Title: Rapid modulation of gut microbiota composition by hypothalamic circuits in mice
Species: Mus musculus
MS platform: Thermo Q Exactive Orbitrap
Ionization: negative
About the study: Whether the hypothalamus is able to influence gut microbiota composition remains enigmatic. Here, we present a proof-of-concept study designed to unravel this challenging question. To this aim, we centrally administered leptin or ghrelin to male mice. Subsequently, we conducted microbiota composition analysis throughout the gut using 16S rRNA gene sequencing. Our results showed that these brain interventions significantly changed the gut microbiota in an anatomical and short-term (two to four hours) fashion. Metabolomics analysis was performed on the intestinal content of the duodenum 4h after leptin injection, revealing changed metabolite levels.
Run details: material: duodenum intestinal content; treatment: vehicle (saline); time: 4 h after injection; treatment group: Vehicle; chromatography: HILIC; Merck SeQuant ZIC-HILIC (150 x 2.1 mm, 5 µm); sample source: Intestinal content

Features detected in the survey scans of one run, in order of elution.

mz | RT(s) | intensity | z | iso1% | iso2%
154.9294 | 1853 | 2.6e4 | - | - | -
297.1135 | 1853 | 2.6e4 | - | - | -
143.8662 | 1853 | 2.5e4 | - | - | -
169.0153 | 1853 | 2.5e4 | - | - | -
185.0940 | 1853 | 1.8e4 | - | - | -
132.9477 | 1853 | 1.8e4 | - | - | -
82.9724 | 1856 | 4.7e5 | - | - | -
183.0051 | 1856 | 1.3e5 | - | - | -
112.0054 | 1856 | 2.4e4 | - | - | -
117.9300 | 1856 | 2.2e4 | - | - | -
211.0362 | 1856 | 2.1e4 | - | - | -
247.9888 | 1856 | 2.1e4 | - | - | -
132.8691 | 1860 | 7.7e5 | - | - | -
229.0879 | 1860 | 4.1e4 | - | - | -
222.9987 | 1860 | 2.7e4 | - | - | -
184.9853 | 1863 | 2.7e4 | - | - | -
154.9199 | 1863 | 2.2e4 | - | - | -
91.0278 | 1866 | 1.7e5 | - | - | -
168.0314 | 1866 | 2.4e4 | - | - | -
119.0265 | 1866 | 2.2e4 | - | - | -
91.0229 | 1869 | 2.4e4 | - | - | -
66.0097 | 1873 | 4.5e5 | - | - | -
112.9829 | 1873 | 6.1e4 | - | - | -
160.0629 | 1873 | 2.6e4 | - | - | -
183.0186 | 1873 | 2.6e4 | - | - | -
145.9248 | 1873 | 2.4e4 | - | - | -
228.9793 | 1876 | 7.6e4 | - | - | -
104.0363 | 1876 | 2.7e4 | - | - | -
190.0269 | 1876 | 2.6e4 | - | - | -
164.8921 | 1876 | 2.3e4 | - | - | -
263.8913 | 1876 | 1.8e4 | - | - | -
82.9724 | 1879 | 4.7e5 | - | - | -
101.9821 | 1879 | 3.2e4 | - | - | -
183.0053 | 1882 | 1.4e5 | - | - | -
137.0004 | 1882 | 6.9e4 | - | - | -
140.0113 | 1882 | 6.0e4 | - | - | -
148.0296 | 1882 | 3.1e4 | - | - | -
213.9382 | 1882 | 2.6e4 | - | - | -
182.9629 | 1882 | 2.3e4 | - | - | -
297.9851 | 1882 | 2.0e4 | - | - | -
66.0097 | 1886 | 4.4e5 | - | - | -
149.9893 | 1886 | 4.1e4 | - | - | -
181.9006 | 1886 | 2.6e4 | - | - | -
90.0104 | 1886 | 2.5e4 | - | - | -
213.9116 | 1886 | 2.5e4 | - | - | -
162.0571 | 1886 | 2.4e4 | - | - | -
151.0412 | 1886 | 1.9e4 | - | - | -
127.0527 | 1889 | 3.7e4 | - | - | -
280.8541 | 1889 | 3.2e4 | - | - | -
247.9887 | 1889 | 2.8e4 | - | - | -
291.8988 | 1889 | 2.4e4 | - | - | -
210.8433 | 1889 | 2.4e4 | - | - | -
169.0882 | 1889 | 2.2e4 | - | - | -
141.8693 | 1889 | 2.1e4 | - | - | -
177.9141 | 1889 | 2.0e4 | - | - | -
166.0553 | 1889 | 1.9e4 | - | - | -
82.9724 | 1892 | 4.7e5 | - | - | -
129.9376 | 1892 | 2.6e4 | - | - | -
87.0036 | 1892 | 2.6e4 | - | - | -
400.2791 | 1892 | 2.6e4 | - | - | -
295.2281 | 1892 | 2.4e4 | - | - | -
117.0571 | 1892 | 2.3e4 | - | - | -
204.9326 | 1892 | 2.3e4 | - | - | -
450.2862 | 1892 | 1.8e4 | - | - | -
184.0739 | 1892 | 1.6e4 | - | - | -
293.1778 | 1895 | 4.0e4 | - | - | -
113.0192 | 1895 | 2.0e4 | - | - | -
157.0518 | 1899 | 2.7e4 | - | - | -
145.0162 | 1899 | 2.5e4 | - | - | -
156.0320 | 1899 | 2.2e4 | - | - | -
90.9806 | 1902 | 1.2e5 | - | - | -
137.0004 | 1902 | 7.1e4 | - | - | -
182.9216 | 1902 | 5.9e4 | - | - | -
175.0622 | 1902 | 2.7e4 | - | - | -
160.0168 | 1902 | 2.6e4 | - | - | -
151.0525 | 1902 | 2.1e4 | - | - | -
66.0097 | 1905 | 4.3e5 | - | - | -
164.0114 | 1905 | 3.1e4 | - | - | -
158.9922 | 1905 | 3.0e4 | - | - | -
208.9860 | 1905 | 2.5e4 | - | - | -
137.9681 | 1905 | 2.1e4 | - | - | -
109.0169 | 1908 | 3.5e4 | - | - | -
162.8439 | 1908 | 3.2e4 | - | - | -
173.0576 | 1908 | 3.0e4 | - | - | -
401.2918 | 1908 | 2.7e4 | - | - | -
279.9607 | 1908 | 2.5e4 | - | - | -
165.0568 | 1908 | 2.3e4 | - | - | -
183.0574 | 1912 | 6.9e4 | - | - | -
137.0004 | 1912 | 6.0e4 | - | - | -
304.2362 | 1912 | 2.4e4 | - | - | -
211.0366 | 1912 | 2.3e4 | - | - | -
140.9874 | 1915 | 7.1e4 | - | - | -
202.9298 | 1915 | 3.3e4 | - | - | -
180.9011 | 1915 | 2.6e4 | - | - | -
112.0055 | 1915 | 2.0e4 | - | - | -
183.0189 | 1915 | 2.0e4 | - | - | -
82.9724 | 1918 | 4.7e5 | - | - | -
156.0063 | 1921 | 1.3e5 | - | - | -
150.0320 | 1921 | 3.3e4 | - | - | -
168.0314 | 1921 | 2.8e4 | - | - | -
